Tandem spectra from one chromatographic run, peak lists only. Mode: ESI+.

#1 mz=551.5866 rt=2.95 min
m/z 256.3000 (1000) m/z 257.3008 (89) m/z 296.3006 (65) m/z 551.5842 (235)

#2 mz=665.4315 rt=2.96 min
m/z 121.0650 (35) m/z 165.0874 (33) m/z 184.0742 (25) m/z 247.1996 (30) m/z 256.2976 (82) m/z 257.0849 (34) m/z 257.3058 (26) m/z 291.2266 (24)
m/z 522.2714 (21) m/z 550.4865 (25) m/z 593.8296 (29) m/z 593.8549 (43) m/z 656.9130 (1000) m/z 665.4308 (822)

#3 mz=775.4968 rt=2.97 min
m/z 121.0635 (28) m/z 177.1142 (20) m/z 247.2064 (122) m/z 256.2925 (24) m/z 291.2383 (72) m/z 458.7823 (24) m/z 703.8901 (78) m/z 715.4729 (39)
m/z 741.4371 (75) m/z 766.9860 (921) m/z 767.0389 (39) m/z 767.4690 (92) m/z 775.4894 (1000)

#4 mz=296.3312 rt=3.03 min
m/z 121.0277 (24) m/z 149.0237 (1000) m/z 205.0862 (160) m/z 279.1597 (216) m/z 296.3322 (485)

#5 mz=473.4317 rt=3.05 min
m/z 59.0631 (107) m/z 88.0782 (29) m/z 88.0820 (26) m/z 88.1136 (688) m/z 361.1982 (26) m/z 417.2389 (42) m/z 473.4287 (1000)

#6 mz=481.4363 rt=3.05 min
m/z 59.0641 (260) m/z 81.0679 (31) m/z 317.1022 (30) m/z 340.2823 (94) m/z 340.2954 (63) m/z 347.2170 (95) m/z 347.2591 (32) m/z 420.9894 (105)
m/z 421.2673 (209) m/z 463.2444 (110) m/z 464.2747 (37) m/z 464.3340 (147) m/z 464.3888 (73) m/z 481.4420 (1000)

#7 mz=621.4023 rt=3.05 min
m/z 121.0644 (38) m/z 147.0810 (42) m/z 165.0919 (31) m/z 167.1019 (27) m/z 209.1191 (33) m/z 247.2139 (55) m/z 291.2336 (108) m/z 541.2875 (28)
m/z 549.7932 (27) m/z 549.8259 (89) m/z 561.2120 (29) m/z 612.8937 (1000) m/z 613.4105 (55) m/z 621.4080 (778)

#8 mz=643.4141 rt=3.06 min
m/z 121.0669 (25) m/z 169.0282 (25) m/z 247.1985 (31) m/z 256.2998 (83) m/z 257.3036 (108) m/z 258.3068 (31) m/z 291.2236 (30) m/z 563.3172 (28)
m/z 571.2744 (23) m/z 571.8188 (40) m/z 597.2792 (43) m/z 634.9060 (1000) m/z 635.4067 (39) m/z 643.4186 (828)

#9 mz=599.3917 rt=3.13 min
m/z 59.0651 (22) m/z 71.0880 (22) m/z 121.0636 (38) m/z 219.1749 (26) m/z 220.1766 (58) m/z 247.2012 (51) m/z 256.2967 (21) m/z 291.2339 (82)
m/z 460.4110 (24) m/z 527.8062 (35) m/z 527.8364 (28) m/z 590.8774 (1000) m/z 591.3719 (58) m/z 599.3932 (919)

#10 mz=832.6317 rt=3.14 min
m/z 357.3347 (19) m/z 487.2293 (24) m/z 487.2477 (15) m/z 488.2378 (54) m/z 488.3191 (31) m/z 697.4706 (15) m/z 698.4540 (27) m/z 728.6984 (45)
m/z 771.5063 (48) m/z 772.4982 (157) m/z 772.5303 (32) m/z 814.5437 (29) m/z 815.5854 (38) m/z 832.6333 (1000)

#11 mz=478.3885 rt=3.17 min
m/z 59.0635 (20) m/z 86.0678 (18) m/z 88.1136 (326) m/z 155.1370 (24) m/z 167.9952 (71) m/z 208.9965 (37) m/z 419.3111 (315) m/z 419.3300 (59)
m/z 442.2183 (27) m/z 443.2459 (54) m/z 443.3469 (68) m/z 460.4304 (28) m/z 461.2499 (41) m/z 478.3849 (1000)

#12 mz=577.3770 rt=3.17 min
m/z 71.0903 (15) m/z 85.1050 (38) m/z 165.0924 (26) m/z 279.1744 (15) m/z 299.3087 (47) m/z 414.2906 (37) m/z 475.3904 (104) m/z 505.7953 (41)
m/z 519.3536 (62) m/z 541.2512 (32) m/z 541.3908 (21) m/z 568.8635 (618) m/z 571.2499 (22) m/z 577.3704 (1000)

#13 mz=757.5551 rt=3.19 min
m/z 367.2871 (40) m/z 413.2654 (1000) m/z 757.5594 (303)

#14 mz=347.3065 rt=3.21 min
m/z 57.0726 (135) m/z 59.0596 (29) m/z 72.0897 (43) m/z 96.0886 (81) m/z 97.0994 (38) m/z 123.1127 (78) m/z 174.1244 (50) m/z 255.2581 (323)
m/z 303.1433 (67) m/z 306.2798 (365) m/z 327.2857 (133) m/z 329.2935 (1000) m/z 330.0085 (93) m/z 330.2686 (46)

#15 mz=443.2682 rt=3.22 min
m/z 309.2103 (688) m/z 323.2281 (465) m/z 324.2279 (26) m/z 327.2194 (15) m/z 341.2414 (21) m/z 383.2465 (204) m/z 443.2650 (1000)

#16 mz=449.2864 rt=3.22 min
m/z 59.0636 (341) m/z 104.9931 (122) m/z 137.0149 (27) m/z 307.2459 (70) m/z 315.2212 (40) m/z 315.2355 (20) m/z 325.2246 (39) m/z 348.2730 (21)
m/z 367.2780 (1000) m/z 389.2597 (366) m/z 389.3440 (23) m/z 431.3737 (24) m/z 449.2867 (443)

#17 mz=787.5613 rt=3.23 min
m/z 309.2117 (184) m/z 383.2460 (81) m/z 401.2586 (55) m/z 443.2662 (820) m/z 635.4687 (18) m/z 635.4923 (41) m/z 653.5069 (100) m/z 667.5202 (67)
m/z 727.5383 (313) m/z 787.5555 (1000)

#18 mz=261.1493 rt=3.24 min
m/z 98.9743 (1000) m/z 99.9813 (500) m/z 140.0037 (980) m/z 147.1073 (777) m/z 148.1055 (355) m/z 159.0310 (184) m/z 159.9905 (737) m/z 160.0338 (737)
m/z 160.1115 (184) m/z 219.1307 (432) m/z 226.1912 (329) m/z 233.2031 (334) m/z 243.2090 (568) m/z 244.1609 (854)

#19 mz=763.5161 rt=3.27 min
m/z 309.2098 (209) m/z 383.2437 (71) m/z 419.2152 (44) m/z 419.2367 (103) m/z 485.4159 (64) m/z 578.5153 (121) m/z 615.4014 (54) m/z 616.4400 (72)
m/z 635.4785 (145) m/z 653.5167 (166) m/z 714.4185 (116) m/z 727.5239 (107) m/z 727.5480 (126) m/z 763.5173 (1000)

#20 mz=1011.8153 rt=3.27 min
m/z 309.2072 (41) m/z 383.2451 (23) m/z 401.2538 (16) m/z 401.2701 (16) m/z 667.5085 (647) m/z 727.5461 (116) m/z 951.6025 (48) m/z 951.7288 (85)
m/z 1011.8077 (1000)

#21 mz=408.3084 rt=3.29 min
m/z 81.0186 (93) m/z 94.0259 (70) m/z 149.0231 (1000) m/z 167.0340 (196) m/z 178.1207 (79) m/z 206.1505 (90) m/z 220.1662 (88) m/z 221.1751 (722)
m/z 250.1764 (728) m/z 266.1750 (227) m/z 279.1593 (103) m/z 362.3044 (222) m/z 391.2848 (857) m/z 408.3076 (884)

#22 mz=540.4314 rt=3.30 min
m/z 165.0853 (67) m/z 189.0931 (87) m/z 191.1078 (237) m/z 193.0738 (77) m/z 235.0954 (100) m/z 253.1054 (375) m/z 270.3206 (67) m/z 480.2325 (138)
m/z 489.0496 (66) m/z 496.3005 (99) m/z 505.3834 (150) m/z 523.4058 (1000) m/z 523.4893 (68) m/z 540.4267 (546)

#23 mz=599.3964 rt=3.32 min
m/z 71.0913 (51) m/z 140.1479 (52) m/z 247.2077 (46) m/z 285.1706 (49) m/z 301.1417 (236) m/z 302.1383 (51) m/z 330.2589 (53) m/z 460.4066 (141)
m/z 487.4216 (129) m/z 527.8077 (50) m/z 539.1910 (68) m/z 541.2355 (51) m/z 590.8751 (588) m/z 599.3925 (1000)

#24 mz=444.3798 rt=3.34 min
m/z 59.0633 (370) m/z 88.1129 (8) m/z 185.1111 (9) m/z 270.3141 (8) m/z 307.2567 (9) m/z 309.2089 (25) m/z 310.2150 (50) m/z 324.2306 (18)
m/z 324.2413 (20) m/z 384.2610 (47) m/z 391.2029 (10) m/z 427.3528 (32) m/z 427.3818 (30) m/z 444.3788 (1000)

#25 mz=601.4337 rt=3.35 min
m/z 59.0624 (39) m/z 219.0843 (28) m/z 270.3166 (104) m/z 413.3250 (135) m/z 426.3372 (78) m/z 454.3541 (54) m/z 481.1981 (83) m/z 481.2430 (55)
m/z 525.3813 (43) m/z 541.1086 (59) m/z 541.2383 (73) m/z 541.3516 (29) m/z 542.3279 (267) m/z 601.4310 (1000)

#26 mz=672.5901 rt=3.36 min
m/z 227.1261 (21) m/z 270.3135 (47) m/z 271.3252 (23) m/z 282.3153 (1000) m/z 301.1344 (25) m/z 393.3036 (42) m/z 394.2987 (82) m/z 483.3771 (22)
m/z 637.4587 (28) m/z 663.9296 (108) m/z 672.5891 (269)

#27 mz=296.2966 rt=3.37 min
m/z 121.0287 (27) m/z 149.0230 (1000) m/z 205.0847 (179) m/z 279.1583 (232) m/z 296.2943 (435)

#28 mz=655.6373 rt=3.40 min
m/z 270.3156 (1000) m/z 271.3156 (55) m/z 377.1353 (26) m/z 377.3099 (26) m/z 394.0952 (28) m/z 525.2007 (41) m/z 582.2866 (70) m/z 638.3264 (881)
m/z 655.6292 (559)

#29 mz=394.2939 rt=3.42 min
m/z 59.0616 (26) m/z 149.0219 (132) m/z 149.0587 (28) m/z 150.0254 (236) m/z 151.0284 (234) m/z 152.0333 (89) m/z 169.0355 (33) m/z 170.0375 (26)
m/z 195.1186 (63) m/z 334.2593 (61) m/z 376.3485 (78) m/z 377.2621 (489) m/z 377.3245 (97) m/z 394.2957 (1000)

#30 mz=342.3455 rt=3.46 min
m/z 59.0634 (139) m/z 117.0177 (23) m/z 282.3141 (80) m/z 284.2931 (253) m/z 301.1407 (1000) m/z 324.3247 (110) m/z 324.3667 (100) m/z 325.3163 (46)

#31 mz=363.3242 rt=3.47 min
m/z 57.0717 (12) m/z 127.0753 (13) m/z 139.0742 (11) m/z 149.0208 (38) m/z 197.1409 (8) m/z 209.1513 (101) m/z 241.0673 (7) m/z 247.1317 (18)
m/z 251.0508 (18) m/z 251.1978 (327) m/z 318.2769 (19) m/z 328.2935 (51) m/z 346.3170 (9) m/z 363.3217 (1000)

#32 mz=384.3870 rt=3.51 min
m/z 95.0866 (48) m/z 109.1020 (42) m/z 123.1159 (50) m/z 137.1296 (57) m/z 151.1478 (58) m/z 191.1819 (43) m/z 302.1446 (120) m/z 331.3267 (46)
m/z 349.3448 (97) m/z 352.3580 (43) m/z 366.3336 (54) m/z 366.3709 (160) m/z 367.3576 (1000) m/z 384.3920 (653)

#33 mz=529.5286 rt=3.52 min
m/z 59.0633 (20) m/z 140.1455 (31) m/z 251.1112 (54) m/z 256.2610 (1000) m/z 409.2837 (38) m/z 413.2638 (69) m/z 417.2762 (23) m/z 467.2460 (33)
m/z 469.2343 (33) m/z 469.2847 (25) m/z 473.9232 (74) m/z 512.2410 (43) m/z 512.4128 (26) m/z 529.5273 (919)

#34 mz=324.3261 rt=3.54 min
m/z 83.0805 (19) m/z 84.0777 (15) m/z 100.0793 (25) m/z 149.0239 (95) m/z 205.0803 (20) m/z 205.0974 (15) m/z 223.1132 (19) m/z 242.2508 (29)
m/z 279.1533 (52) m/z 279.1683 (18) m/z 282.1818 (18) m/z 289.1665 (45) m/z 306.2804 (25) m/z 324.3268 (1000)

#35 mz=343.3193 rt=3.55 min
m/z 163.0777 (32) m/z 284.2899 (36) m/z 298.3097 (1000) m/z 301.1467 (23) m/z 302.1438 (202) m/z 325.3530 (31) m/z 326.3344 (23)

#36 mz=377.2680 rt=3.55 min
m/z 57.0729 (106) m/z 71.0859 (93) m/z 149.0234 (435) m/z 187.9147 (34) m/z 217.0466 (64) m/z 217.0687 (51) m/z 247.1335 (64) m/z 256.9649 (430)
m/z 261.0356 (39) m/z 268.2686 (94) m/z 317.0025 (67) m/z 342.3085 (92) m/z 360.3023 (83) m/z 377.2667 (1000)

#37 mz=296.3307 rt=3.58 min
m/z 69.0717 (14) m/z 83.0864 (16) m/z 97.1028 (17) m/z 121.0294 (15) m/z 149.0233 (688) m/z 205.0856 (105) m/z 279.1595 (117) m/z 296.3316 (1000)

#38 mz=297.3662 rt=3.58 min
m/z 55.0570 (74) m/z 84.0873 (44) m/z 97.1025 (64) m/z 98.1044 (45) m/z 121.0284 (46) m/z 122.0329 (43) m/z 149.0228 (993) m/z 150.0265 (1000)
m/z 205.0859 (178) m/z 206.0916 (291) m/z 255.1371 (46) m/z 256.2665 (56) m/z 279.2350 (43) m/z 280.1644 (446)

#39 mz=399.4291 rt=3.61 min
m/z 102.1291 (698) m/z 175.0182 (45) m/z 298.3096 (1000) m/z 318.3181 (25) m/z 336.3297 (39) m/z 346.3200 (50) m/z 364.3298 (153) m/z 381.3240 (27)
m/z 382.3394 (103) m/z 382.3831 (24) m/z 399.4311 (302)

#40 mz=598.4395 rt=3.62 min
m/z 298.3065 (70) m/z 299.3132 (204) m/z 300.3184 (165) m/z 301.1413 (1000) m/z 301.3206 (69) m/z 320.2909 (60)

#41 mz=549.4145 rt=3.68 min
m/z 89.0611 (40) m/z 133.0859 (62) m/z 177.1126 (33) m/z 221.1363 (33) m/z 270.3151 (188) m/z 271.2813 (30) m/z 271.3200 (204) m/z 317.1063 (53)
m/z 341.3403 (26) m/z 406.2444 (40) m/z 489.2529 (179) m/z 532.3853 (43) m/z 540.9016 (250) m/z 549.4154 (1000)

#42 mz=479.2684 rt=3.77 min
m/z 88.0782 (8) m/z 88.1132 (291) m/z 89.0739 (9) m/z 89.1163 (68) m/z 420.3802 (10) m/z 421.3906 (15) m/z 479.2655 (1000)

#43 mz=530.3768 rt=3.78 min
m/z 58.0673 (48) m/z 74.1001 (93) m/z 139.1224 (28) m/z 140.1443 (98) m/z 141.1474 (28) m/z 346.2558 (99) m/z 417.2900 (36) m/z 417.3492 (24)
m/z 457.2842 (76) m/z 473.9169 (233) m/z 474.4200 (246) m/z 512.4194 (27) m/z 512.4545 (27) m/z 530.3826 (1000)

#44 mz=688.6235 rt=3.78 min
m/z 149.0238 (43) m/z 298.3133 (469) m/z 298.3464 (1000) m/z 391.2909 (107) m/z 392.2830 (29) m/z 393.2923 (35) m/z 688.6252 (581)

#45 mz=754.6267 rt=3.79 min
m/z 296.3186 (18) m/z 296.3271 (31) m/z 298.3453 (728) m/z 364.3900 (20) m/z 401.2004 (21) m/z 401.2265 (68) m/z 414.2839 (36) m/z 457.2880 (136)
m/z 754.6238 (1000)

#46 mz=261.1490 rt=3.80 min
m/z 98.9747 (1000) m/z 99.9764 (512) m/z 107.0492 (177) m/z 140.0005 (323) m/z 141.0111 (162) m/z 158.9961 (360) m/z 159.0355 (431) m/z 160.0008 (346)
m/z 160.0329 (173) m/z 177.1320 (136) m/z 201.0069 (145) m/z 201.0643 (266) m/z 220.0761 (203) m/z 261.1473 (166)

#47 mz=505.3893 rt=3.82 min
m/z 59.0633 (24) m/z 84.0874 (7) m/z 89.0643 (77) m/z 115.0825 (25) m/z 133.0838 (72) m/z 149.0249 (19) m/z 338.9510 (29) m/z 362.2274 (45)
m/z 445.3577 (66) m/z 488.3199 (17) m/z 496.8718 (235) m/z 496.8954 (104) m/z 505.3903 (1000)

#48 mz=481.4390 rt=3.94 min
m/z 58.0692 (21) m/z 59.0625 (33) m/z 88.1132 (56) m/z 89.1182 (26) m/z 140.1460 (72) m/z 167.9951 (20) m/z 413.2678 (40) m/z 425.3625 (16)
m/z 425.3811 (24) m/z 425.3966 (24) m/z 459.3397 (34) m/z 459.3621 (17) m/z 463.2514 (17) m/z 481.4374 (1000)

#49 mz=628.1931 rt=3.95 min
m/z 207.0295 (113) m/z 223.0631 (206) m/z 267.0012 (170) m/z 281.0496 (129) m/z 284.3321 (59) m/z 341.0196 (187) m/z 355.0714 (847) m/z 371.1006 (1000)
m/z 429.0958 (156) m/z 445.1207 (380) m/z 453.3644 (88) m/z 593.1594 (64) m/z 611.4119 (61) m/z 628.1940 (933)

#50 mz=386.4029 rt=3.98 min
m/z 85.0651 (13) m/z 88.1133 (22) m/z 284.3315 (51) m/z 285.3351 (73) m/z 319.2991 (10) m/z 327.0852 (17) m/z 337.3148 (12) m/z 351.3394 (10)
m/z 368.3486 (25) m/z 368.3889 (395) m/z 369.1185 (18) m/z 369.3376 (37) m/z 369.3801 (10) m/z 386.4002 (1000)

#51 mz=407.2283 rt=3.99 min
m/z 78.9707 (78) m/z 88.1147 (99) m/z 129.1015 (96) m/z 135.0831 (88) m/z 136.9730 (900) m/z 164.9662 (533) m/z 182.9780 (699) m/z 284.3304 (639)
m/z 295.1025 (404) m/z 347.0171 (80) m/z 348.3225 (317) m/z 389.3457 (75) m/z 389.3757 (101) m/z 407.2313 (1000)

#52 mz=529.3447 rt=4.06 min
m/z 211.0524 (60) m/z 267.1065 (12) m/z 267.1166 (17) m/z 284.3301 (19) m/z 285.3362 (16) m/z 305.0901 (11) m/z 361.1604 (52) m/z 417.2179 (247)
m/z 469.2763 (8) m/z 473.2804 (288) m/z 529.3447 (1000)

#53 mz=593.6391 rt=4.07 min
m/z 284.3302 (1000) m/z 285.3381 (82) m/z 310.3184 (24) m/z 533.3515 (57) m/z 576.4089 (27) m/z 593.6472 (40)

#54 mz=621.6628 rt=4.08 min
m/z 284.3308 (1000) m/z 338.3405 (308) m/z 621.6627 (178)

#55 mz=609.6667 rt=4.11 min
m/z 284.3314 (1000) m/z 285.3347 (26) m/z 326.3417 (327) m/z 609.6658 (310)

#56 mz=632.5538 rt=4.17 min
m/z 284.3294 (191) m/z 285.3337 (71) m/z 354.3345 (56) m/z 354.4087 (1000) m/z 632.5490 (206)

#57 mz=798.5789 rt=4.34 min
m/z 113.1310 (23) m/z 149.0236 (185) m/z 167.0318 (61) m/z 184.0714 (27) m/z 261.1501 (30) m/z 279.1596 (73) m/z 391.2850 (1000) m/z 408.3111 (39)
m/z 798.5713 (484)

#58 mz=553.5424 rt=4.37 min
m/z 89.0632 (28) m/z 133.0834 (22) m/z 284.3345 (69) m/z 342.3561 (24) m/z 434.4788 (23) m/z 460.4470 (20) m/z 477.4839 (201) m/z 478.4625 (100)
m/z 495.4857 (1000) m/z 536.4588 (318)

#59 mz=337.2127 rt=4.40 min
m/z 59.0630 (1000) m/z 279.0940 (37) m/z 337.2141 (663)

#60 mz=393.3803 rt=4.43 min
m/z 57.0731 (36) m/z 71.0881 (44) m/z 149.0232 (1000) m/z 150.0266 (939) m/z 151.0284 (602) m/z 167.0340 (113) m/z 168.0367 (126) m/z 169.0396 (93)
m/z 262.1566 (31) m/z 263.1558 (31) m/z 270.3176 (38) m/z 280.1616 (76) m/z 281.1669 (117) m/z 376.2612 (309)

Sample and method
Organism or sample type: Mus musculus
Material: dorsal root ganglia
Strain: C57BL/6
Treatment: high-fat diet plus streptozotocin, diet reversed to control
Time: 24 weeks of age
Project: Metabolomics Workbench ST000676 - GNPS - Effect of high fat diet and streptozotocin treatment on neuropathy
